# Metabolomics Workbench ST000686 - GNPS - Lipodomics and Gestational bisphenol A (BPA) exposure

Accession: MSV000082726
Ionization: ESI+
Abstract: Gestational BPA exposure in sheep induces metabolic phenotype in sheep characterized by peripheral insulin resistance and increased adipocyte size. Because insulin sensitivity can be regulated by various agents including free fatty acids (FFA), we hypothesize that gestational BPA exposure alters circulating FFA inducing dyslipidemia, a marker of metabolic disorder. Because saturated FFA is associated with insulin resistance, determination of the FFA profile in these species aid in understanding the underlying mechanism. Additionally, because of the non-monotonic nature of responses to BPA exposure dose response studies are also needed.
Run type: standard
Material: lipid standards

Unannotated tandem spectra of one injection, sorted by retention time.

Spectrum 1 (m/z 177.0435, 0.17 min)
98.9740 100,
134.0932 51,
149.0196 34,
119.0866 18,
71.9529 13,
54.9866 12,
56.9631 11,
119.0265 9,
159.0791 7,
158.9943 7,
131.0838 7,
159.0293 6,
118.0839 6,
120.0797 5

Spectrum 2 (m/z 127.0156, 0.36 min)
127.0127 100,
109.0028 30,
94.9877 11,
112.9976 8,
78.9939 5,
64.9790 1

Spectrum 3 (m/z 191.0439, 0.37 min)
191.0435 100,
134.9859 23,
149.0252 9,
148.1120 7,
176.1282 2,
161.1098 2,
150.0028 2

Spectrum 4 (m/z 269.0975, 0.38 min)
104.9924 100,
186.9947 98,
269.0973 9,
167.0528 2,
124.0473 2,
187.9970 1

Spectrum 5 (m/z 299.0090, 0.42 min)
135.0017 100,
299.0098 31,
167.0520 21,
186.9969 16,
239.0848 15,
130.9364 10,
155.0531 9,
217.0811 8,
217.0049 8,
258.9532 7,
210.0606 6,
112.0463 5,
227.0869 4,
104.9923 3

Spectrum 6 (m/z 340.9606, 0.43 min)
258.9566 100,
340.9585 44,
104.9927 30,
167.0528 12,
210.0572 11,
239.0837 9,
281.0984 8,
269.0960 8,
64.9785 7,
259.1282 5,
197.0620 5,
155.0549 4,
311.1198 4,
153.0667 4

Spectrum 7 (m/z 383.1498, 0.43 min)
301.1403 100,
383.1494 80,
311.1165 13,
323.1170 11,
251.0858 8,
239.0849 7,
167.0516 6,
179.0525 4,
294.0905 4,
222.0593 4,
280.1096 3,
282.0906 3,
210.0571 3,
365.1649 2

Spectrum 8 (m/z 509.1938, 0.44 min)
344.9834 100,
509.1932 77,
262.9803 69,
426.9868 12,
104.9925 11,
436.1756 4,
437.1571 3,
479.2094 3,
394.1577 2,
480.1810 2,
345.0175 2,
323.1137 2,
301.1355 2,
427.1319 2

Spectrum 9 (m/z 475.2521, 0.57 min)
88.1127 100,
475.2519 40,
89.1159 27,
88.0766 11,
388.1817 5,
363.1685 5,
89.0794 4,
419.2321 3,
387.1785 3,
59.0619 3,
416.2141 2,
251.0467 2,
414.9514 2,
307.1047 2

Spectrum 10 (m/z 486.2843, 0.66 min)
486.2820 100,
100.1121 28,
387.1797 10,
83.0868 2,
105.0719 2,
267.1178 1,
55.0567 1,
88.1128 1,
426.1272 1,
71.0618 1,
119.0895 1,
121.0647 1,
444.1396 1,
441.2118 1

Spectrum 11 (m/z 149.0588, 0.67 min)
149.0593 100,
105.0335 75,
77.0396 62,
65.0404 28,
121.0283 27,
51.0263 9,
93.0349 8,
53.0424 6,
80.0263 4,
50.0202 4,
95.0505 3,
111.0469 2,
65.0711 1

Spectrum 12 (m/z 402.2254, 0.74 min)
88.1130 100,
402.2274 17,
88.0761 8,
283.2631 8,
385.3066 3,
275.0130 2,
318.9951 1,
154.9342 1,
188.0888 1,
327.9998 1

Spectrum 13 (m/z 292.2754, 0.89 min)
292.2741 100,
244.2525 28,
242.2437 8,
275.2578 5,
88.0745 4,
274.2671 4,
243.2491 3,
90.0814 1

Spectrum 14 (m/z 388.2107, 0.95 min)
388.2121 100,
371.3158 32,
371.2271 18,
163.0722 16,
129.0546 13,
259.1864 9,
328.0900 9,
328.2150 7,
147.0660 5,
241.1748 4,
111.0437 4,
105.0307 3,
88.1130 3,
343.1510 2

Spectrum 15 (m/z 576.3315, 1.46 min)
576.3301 100,
88.1118 59,
413.2946 5,
496.4150 2,
88.0746 2,
574.4917 2,
499.3209 2,
489.2262 2,
444.9740 2,
127.0759 1

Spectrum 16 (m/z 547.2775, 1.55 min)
547.2745 100,
59.0623 15,
530.3751 9,
119.0861 9,
357.0155 3,
269.1352 3,
503.0114 3,
530.3955 2,
421.0195 2,
486.9108 2,
384.2870 2,
133.0843 2,
292.2320 2,
487.2145 2

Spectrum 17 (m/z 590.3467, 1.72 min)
590.3463 100,
88.1124 41,
573.4015 4,
530.1819 2,
503.2480 1,
291.2278 1,
133.0851 1,
184.0721 1

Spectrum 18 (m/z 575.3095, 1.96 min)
575.3104 100,
184.0717 47,
59.0626 18,
124.9971 6,
557.9571 4,
297.2370 4,
533.3470 3,
149.0239 2,
532.3420 2,
446.9096 2,
412.3111 2,
374.9546 2,
279.1562 1

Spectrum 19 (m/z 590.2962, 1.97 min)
532.3360 100,
590.2925 76,
473.2626 55,
104.1078 5,
327.2892 4,
146.9805 2,
533.3298 1,
573.4001 1

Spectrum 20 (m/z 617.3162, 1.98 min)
532.3350 100,
617.3131 58,
473.2627 42,
104.1076 4,
338.9658 2,
327.2883 1,
146.9830 1

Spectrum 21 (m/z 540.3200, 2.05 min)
540.3181 100,
104.1073 30,
327.2009 16,
203.0073 15,
262.0828 12,
433.2020 7,
492.2760 7,
473.2650 6,
489.2301 6,
532.3422 5,
206.0539 5,
162.9462 3,
402.0429 3,
263.0818 3

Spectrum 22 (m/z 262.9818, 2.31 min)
262.9812 100,
104.9922 54,
203.1116 42,
143.0555 31,
101.0076 14,
161.0621 14,
203.0735 13,
180.9786 8,
121.0281 7,
82.9990 6,
198.9891 6,
100.9737 5,
128.9534 4,
142.9740 4

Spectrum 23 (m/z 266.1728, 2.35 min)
266.1719 100,
149.0219 24,
150.0260 23,
165.0670 2,
123.0548 2,
164.9528 2,
59.0596 1,
164.9976 1,
222.1405 1

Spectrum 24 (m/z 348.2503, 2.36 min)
348.2500 100,
313.2740 8,
252.9917 8,
330.9992 6,
176.9956 5,
98.9852 5,
286.8955 4,
294.9059 3,
276.8960 3,
88.1130 3,
228.0256 3,
254.9010 2,
175.1279 2,
174.9953 2

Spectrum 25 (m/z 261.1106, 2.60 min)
261.1081 100,
98.9751 80,
140.0018 25,
160.0363 23,
99.9791 23,
159.0303 23,
201.0624 17,
141.0054 17,
116.9858 11,
159.9965 10,
177.0431 7,
158.9941 6,
178.0453 5,
158.0121 5

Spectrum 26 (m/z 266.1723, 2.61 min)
266.1716 100,
150.0259 38,
149.0220 30,
231.1224 5,
164.9515 5,
121.0264 3,
122.0330 3,
182.9653 3,
145.9229 2,
249.1379 2,
115.0747 1,
192.9588 1,
181.1226 1,
165.0130 1

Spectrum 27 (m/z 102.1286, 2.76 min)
102.1276 100,
60.0462 75,
60.0823 32,
58.0663 3,
74.0961 2,
61.0669 1

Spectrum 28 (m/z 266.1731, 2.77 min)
266.1714 100,
149.0229 30,
150.0258 27,
121.0283 3,
231.1193 3,
206.0870 3,
123.0431 2,
122.0281 2,
165.0032 2,
101.0591 2,
183.0185 1,
165.0097 1,
128.9538 1,
225.1095 1

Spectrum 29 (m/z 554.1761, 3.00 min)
371.0999 100,
355.0688 74,
223.0621 27,
281.0507 19,
554.1739 18,
266.9980 15,
207.0310 7,
297.0809 6,
285.0087 6,
299.0592 6,
537.1481 6,
445.1204 4,
519.1356 4,
225.0415 4

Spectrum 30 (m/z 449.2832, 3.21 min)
367.2806 100,
449.2826 39,
389.2628 27,
104.9922 12,
315.2264 10,
309.2075 4,
59.0627 4,
388.0467 1

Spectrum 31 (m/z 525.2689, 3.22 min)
465.2495 100,
525.2706 26,
391.2113 14,
213.0034 5,
409.2262 4,
367.2811 2,
405.2223 2,
483.2565 2,
180.9787 1

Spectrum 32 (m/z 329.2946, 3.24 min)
329.2952 100,
98.9843 32,
252.9970 11,
174.9903 11,
205.0916 6,
255.2561 6,
262.9796 4,
99.1149 4,
57.0758 3,
176.9892 3,
237.2470 3,
273.2687 2,
67.0559 2,
95.0842 1

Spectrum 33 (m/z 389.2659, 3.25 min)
389.2612 100,
315.2245 56,
372.3207 28,
137.0168 17,
149.0234 13,
302.9762 11,
372.2235 9,
148.0677 5,
263.0293 4,
242.1820 4,
147.0673 3,
220.9664 3,
129.0530 3,
101.0602 2

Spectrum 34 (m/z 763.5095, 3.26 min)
763.5164 100,
727.5365 32,
309.2109 16,
653.5035 15,
635.4916 9,
327.2235 9,
419.2209 9,
401.2537 8,
383.2461 7,
475.2967 2,
719.5784 2,
419.2798 1,
703.1697 1,
653.5244 1

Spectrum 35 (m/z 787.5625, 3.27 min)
787.5588 100,
443.2675 91,
727.5392 42,
309.2097 19,
635.4924 12,
653.5005 11,
695.5107 10,
383.2472 10,
401.2566 9,
327.2202 8,
345.2301 4,
461.2840 4,
475.2967 3,
618.3176 2

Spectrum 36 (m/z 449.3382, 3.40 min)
59.0624 100,
449.3372 50,
367.2838 20,
59.0837 4,
389.2585 2,
250.1722 2

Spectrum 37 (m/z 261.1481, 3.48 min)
98.9757 100,
99.9792 50,
160.0391 42,
141.0027 37,
160.0004 37,
178.0469 22,
116.9872 20,
159.0346 18,
158.0117 16,
158.9943 15,
201.0638 12,
54.9882 6

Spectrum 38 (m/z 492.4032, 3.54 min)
102.1279 100,
475.2965 66,
363.1711 62,
419.2333 34,
492.4006 29,
307.1090 29,
251.0452 15,
433.2700 10,
86.0970 4,
436.2327 4,
163.0136 4,
124.9990 3,
380.1697 2,
60.0818 2

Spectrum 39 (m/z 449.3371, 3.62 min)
59.0620 100,
449.3337 74,
431.0869 6,
342.0178 3,
291.2279 3,
59.9708 2,
291.1954 2,
171.1489 2,
225.0617 2,
137.0544 1,
135.1182 1,
302.1398 1

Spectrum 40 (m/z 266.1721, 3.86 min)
266.1716 100,
149.0226 46,
150.0254 39,
231.1239 6,
182.9638 5,
249.1710 4,
193.9795 3,
196.9627 3,
192.9583 3,
122.0291 3,
206.0890 2,
224.0971 2,
107.9699 2,
165.0035 2

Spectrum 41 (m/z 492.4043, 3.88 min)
102.1278 100,
475.2960 65,
363.1700 41,
492.4015 36,
419.2342 27,
307.1093 22,
251.0441 10,
149.0235 9,
100.1134 5,
433.2670 5,
436.2369 3,
101.1174 3,
490.8020 3,
451.0453 3

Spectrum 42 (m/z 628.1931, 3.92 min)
371.1005 100,
355.0694 88,
628.1934 47,
445.1191 26,
223.0621 24,
266.9980 17,
281.0505 16,
429.0883 15,
341.0168 14,
297.0815 9,
593.1567 6,
285.0086 6,
299.0612 5,
359.0286 5

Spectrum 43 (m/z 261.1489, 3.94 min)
98.9754 100,
141.0042 27,
140.0007 23,
99.9777 21,
159.0340 21,
158.0128 16,
201.0245 14,
201.0585 14,
160.0349 12,
158.9984 8,
159.0731 8,
99.9842 7,
159.9992 4

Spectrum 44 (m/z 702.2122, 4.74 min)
702.2108 100,
355.0687 73,
371.0995 72,
429.0865 51,
445.1180 48,
341.0172 27,
281.0497 18,
223.0621 18,
667.1733 15,
266.9974 12,
297.0812 12,
359.0273 7,
299.0608 5,
285.0081 4

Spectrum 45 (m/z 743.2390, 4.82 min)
743.2386 100,
59.0623 19,
413.2641 1

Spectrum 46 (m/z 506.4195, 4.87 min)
88.1124 100,
506.4191 45,
88.0764 3,
175.1280 1,
489.2336 1

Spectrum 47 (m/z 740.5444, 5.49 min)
557.5090 100,
681.4985 62,
556.5075 31,
680.5044 29,
681.5193 28,
88.1109 26,
503.1034 13,
723.2435 9,
653.5114 8,
738.1658 7,
281.0466 5,
429.0836 5,
355.0626 3,
327.2924 3

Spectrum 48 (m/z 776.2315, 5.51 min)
776.2308 100,
355.0686 48,
371.1005 45,
445.1190 24,
429.0871 22,
503.1053 17,
281.0502 16,
741.1937 16,
341.0169 15,
297.0815 7,
223.0633 7,
519.1365 6,
266.9975 5,
299.0604 4

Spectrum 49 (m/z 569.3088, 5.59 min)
569.3091 100,
327.2899 54,
155.0089 23,
551.2907 20,
407.2542 16,
317.0563 11,
415.3063 8,
431.1917 8,
449.2044 3,
88.1120 2,
253.2515 2,
551.4510 2,
329.2403 2,
509.2225 1

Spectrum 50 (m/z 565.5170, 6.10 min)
565.5186 100,
548.4050 1,
239.2361 1,
57.0714 1,
95.0869 1,
253.2501 1,
71.0867 1,
463.2071 1

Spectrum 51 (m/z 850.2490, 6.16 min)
850.2500 100,
355.0692 44,
371.1004 32,
445.1189 21,
429.0876 17,
815.2129 14,
341.0170 9,
281.0504 8,
503.1071 6,
297.0815 4,
223.0629 4,
266.9980 4,
519.1395 4,
299.0613 3

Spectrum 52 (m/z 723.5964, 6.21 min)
723.5955 100,
664.5212 34,
540.5303 15,
510.5186 2,
516.5102 1,
534.5215 1,
721.2845 1,
663.5093 1

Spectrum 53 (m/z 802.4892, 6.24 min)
802.4926 100,
715.4559 43,
532.2308 20,
445.2003 12,
463.2113 8,
223.9697 6,
579.5330 4,
668.1569 2,
580.5359 1,
207.9967 1,
733.4795 1,
601.5112 1,
742.5793 1,
550.2370 1

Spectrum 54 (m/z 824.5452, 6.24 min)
824.5453 100,
739.5695 96,
554.2151 55,
680.4954 24,
737.4464 15,
556.5045 10,
485.1958 3,
580.5364 2,
821.8492 2,
807.4446 2,
742.5605 2,
463.2146 2,
795.0027 1,
556.5226 1

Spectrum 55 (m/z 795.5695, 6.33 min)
795.5632 100,
262.0494 75,
198.9731 5,
579.5319 2,
244.0382 2,
184.9668 2,
202.9764 2,
525.2520 1,
503.2753 1,
792.9880 1

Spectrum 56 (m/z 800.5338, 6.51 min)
800.5384 100,
740.5732 18,
222.0130 15,
681.4998 6,
579.5327 4,
742.5807 3,
557.5065 2,
699.4958 2,
601.5094 2,
683.5055 1,
680.4915 1,
556.5052 1,
741.5025 1,
120.9653 1

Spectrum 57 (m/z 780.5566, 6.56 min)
780.5497 100,
721.4763 14,
597.4833 12,
575.5040 3,
146.9809 2,
581.5392 1,
595.5590 1,
778.0358 1,
744.4602 1

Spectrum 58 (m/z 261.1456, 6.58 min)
98.9761 100,
140.0023 37,
141.0020 24,
99.9792 20,
200.0544 20,
160.0370 20,
244.1638 12,
177.0448 11

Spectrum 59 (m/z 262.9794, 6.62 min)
262.9820 100,
104.9928 43,
101.0082 27,
161.0647 23,
203.1167 15,
143.0538 12,
203.0750 12,
82.9971 9,
132.1347 8,
245.1527 8,
119.0223 6,
101.9525 5,
142.9801 5,
245.9573 5

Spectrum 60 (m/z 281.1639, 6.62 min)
151.0278 100,
150.0261 88,
149.0229 60,
281.1651 13,
207.0910 11,
122.0320 4,
206.0903 4,
121.0259 3,
205.0884 2,
123.0324 2,
65.0392 1,
98.9762 1,
161.0295 1,
57.0717 1

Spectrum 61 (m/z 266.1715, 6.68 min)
150.0256 100,
266.1715 95,
149.0220 88,
206.0870 8,
122.0311 5,
121.0280 5,
164.9527 3,
224.0980 2,
192.9585 2,
224.9773 2,
223.9719 2,
115.0740 1,
193.9796 1,
165.0015 1

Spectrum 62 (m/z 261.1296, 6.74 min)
261.1293 100,
140.0009 17,
98.9744 15,
116.9862 6,
160.0368 6,
159.0329 3,
141.0052 3,
98.9916 2,
200.9368 1,
178.9605 1,
99.9911 1

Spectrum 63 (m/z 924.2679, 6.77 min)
924.2677 100,
355.0691 28,
371.1004 28,
429.0878 23,
445.1194 15,
889.2336 13,
341.0178 8,
281.0502 5,
503.1057 4,
297.0804 3,
519.1373 3,
359.0283 3,
266.9986 2,
223.0632 2

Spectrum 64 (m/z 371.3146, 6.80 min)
266.9992 100,
129.0533 92,
355.0680 90,
371.3137 58,
285.0070 46,
147.0649 37,
111.0418 30,
281.0511 20,
101.0605 19,
265.0194 18,
241.1777 17,
299.0620 16,
268.2667 15,
250.9683 14

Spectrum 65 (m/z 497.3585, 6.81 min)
497.3576 100,
283.1765 5,
441.2176 4,
480.3898 2,
437.8027 2,
284.1696 2,
413.2614 1,
456.1339 1

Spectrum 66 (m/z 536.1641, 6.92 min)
536.1640 100,
281.0501 70,
503.1058 32,
519.1379 21,
299.0613 21,
415.0361 19,
326.9640 12,
341.0180 11,
147.0643 9,
221.0824 6,
149.0444 4,
344.9748 4,
207.0310 4,
359.0287 4

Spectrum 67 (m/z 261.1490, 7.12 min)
98.9744 100,
160.0341 54,
141.0030 33,
177.0444 23,
99.9838 13,
139.9987 10,
159.9975 5,
159.0296 5

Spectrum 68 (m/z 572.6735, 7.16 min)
411.3352 100,
383.3092 97,
264.2692 40

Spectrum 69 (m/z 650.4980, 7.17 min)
650.5002 100,
334.2411 19,
352.2516 11,
394.2625 3,
572.4700 2,
542.4604 2,
590.4817 1,
370.2608 1,
602.4711 1,
632.4934 1,
590.9799 1

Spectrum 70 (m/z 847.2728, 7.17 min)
847.2722 100,
571.5073 45,
572.0085 17,
562.5030 3,
844.5444 2,
547.4968 2,
264.2666 1,
563.0077 1,
334.2408 1,
553.4988 1,
542.4633 1,
534.5222 1,
572.4739 1,
538.4930 1

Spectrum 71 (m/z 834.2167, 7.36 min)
834.2189 100,
371.0997 30,
355.0689 30,
445.1202 14,
429.0882 13,
341.0182 8,
281.0497 7,
651.5314 5,
184.0732 4,
775.5224 4,
764.5039 4,
299.0616 3,
447.0965 3,
774.4697 3

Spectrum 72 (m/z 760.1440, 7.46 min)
579.5314 100,
492.3392 46,
603.9040 31,
739.0242 27,
184.0717 27,
758.4958 23,
715.4567 19,
445.2089 14,
628.2825 13,
625.4186 6,
179.9829 4,
671.3033 4,
717.4747 4,
758.1085 2

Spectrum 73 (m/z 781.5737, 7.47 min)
781.5723 100,
492.3427 26,
646.4460 8,
579.5315 7,
493.3461 4,
741.4725 3,
646.9497 3,
654.2870 3,
580.5329 2,
433.2661 2,
511.3192 1,
492.3086 1,
492.2765 1,
764.6411 1

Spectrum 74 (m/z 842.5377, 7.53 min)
842.5405 100,
784.5811 57,
725.5077 12,
601.5152 6,
579.5340 2,
146.9809 1,
792.5465 1

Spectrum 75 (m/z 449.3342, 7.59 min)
59.0643 100,
59.0776 27,
328.9789 21

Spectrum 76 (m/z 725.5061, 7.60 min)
725.5063 100,
665.4576 81,
609.3942 22,
664.4582 20,
579.5359 14,
553.3298 13,
608.3859 11,
601.5139 11,
497.2734 6,
335.1269 5,
552.3255 5,
146.9794 2,
495.2587 2,
496.2621 1

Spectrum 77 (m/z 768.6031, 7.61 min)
768.6090 100,
579.5361 16,
184.0728 14,
709.5365 8,
686.4386 8,
585.5402 5,
762.6078 4,
498.3530 2,
492.3373 2,
439.2771 1,
510.3572 1,
766.1025 1,
727.3964 1,
551.3383 1

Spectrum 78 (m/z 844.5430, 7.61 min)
844.5390 100,
784.5798 42,
786.5852 12,
725.5109 11,
601.5110 5,
727.5145 3,
686.4280 2,
785.5667 2,
579.5286 1,
792.5388 1,
603.5284 1,
841.7700 1,
841.8438 1,
146.9854 1

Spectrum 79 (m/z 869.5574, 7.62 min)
869.5597 100,
784.5812 66,
725.5075 10,
601.5157 4,
579.5332 2,
146.9813 1

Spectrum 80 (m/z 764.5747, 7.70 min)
184.0723 100,
579.5329 99,
185.0751 25,
102.1277 17,
186.0766 10,
663.4498 5,
607.3845 4

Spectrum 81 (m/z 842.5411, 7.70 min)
842.5399 100,
784.5805 69,
725.5083 11,
601.5156 7,
579.5334 1,
146.9824 1,
514.3207 1

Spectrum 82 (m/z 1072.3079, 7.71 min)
1072.3047 100,
355.0703 18,
371.1005 12,
445.1175 11,
429.0858 11,
1037.2662 10,
503.1062 8,
281.0497 5,
341.0157 4,
519.1410 3,
297.0860 3,
784.5699 1,
267.0008 1,
299.0629 1

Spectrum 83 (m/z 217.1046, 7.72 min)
217.1034 100,
98.9756 17,
157.0137 17

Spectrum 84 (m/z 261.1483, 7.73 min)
98.9760 100,
99.9783 37,
139.9996 32,
160.0387 31,
159.0059 30,
141.0133 16,
178.0442 13,
160.0330 13,
159.0321 11,
140.9994 8,
107.0880 7,
116.9863 5,
141.0388 4

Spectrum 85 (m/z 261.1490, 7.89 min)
98.9756 100,
140.0011 26,
141.0052 26,
160.0345 22,
99.9793 17,
159.0297 15,
178.0466 13,
158.9973 10,
201.0609 9,
116.9862 8,
242.9697 8,
158.0155 7,
140.9622 7,
159.9989 6

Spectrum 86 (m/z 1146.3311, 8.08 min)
1146.3226 100,
371.1019 17,
1111.2892 12,
445.1201 11,
355.0681 10,
429.0852 8,
281.0485 5,
503.1064 4,
519.1320 3,
341.0180 3,
429.1031 2,
299.0602 2,
1128.4567 2,
1113.5155 2

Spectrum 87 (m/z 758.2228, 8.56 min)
758.2202 100,
281.0503 16,
503.1057 15,
429.0876 10,
341.0170 7,
355.0688 6,
415.0357 6,
299.0609 5,
221.0833 4,
359.0275 2,
147.0645 1,
326.9654 1,
207.0313 1,
295.1023 1

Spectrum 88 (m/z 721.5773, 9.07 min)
721.5773 100,
397.2734 15,
451.2194 1,
580.5350 1,
347.2910 1

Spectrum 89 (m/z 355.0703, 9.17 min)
355.0694 100,
294.9211 79,
234.8999 47,
295.1944 44,
313.2061 30,
250.9697 28,
234.9140 27,
294.9415 26,
266.9992 23,
73.0511 21,
234.9958 13,
285.0110 12,
165.0671 12,
338.3405 8

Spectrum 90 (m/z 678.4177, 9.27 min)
643.6367 100,
641.6305 12,
642.6319 7,
362.3577 7,
361.3552 6,
363.3601 3,
661.6431 3,
360.3509 2

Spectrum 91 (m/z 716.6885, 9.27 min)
716.6902 100,
699.5930 89,
59.0625 58,
609.2615 8,
356.9705 6,
400.9980 4,
639.6279 3,
361.3462 2,
105.0003 1
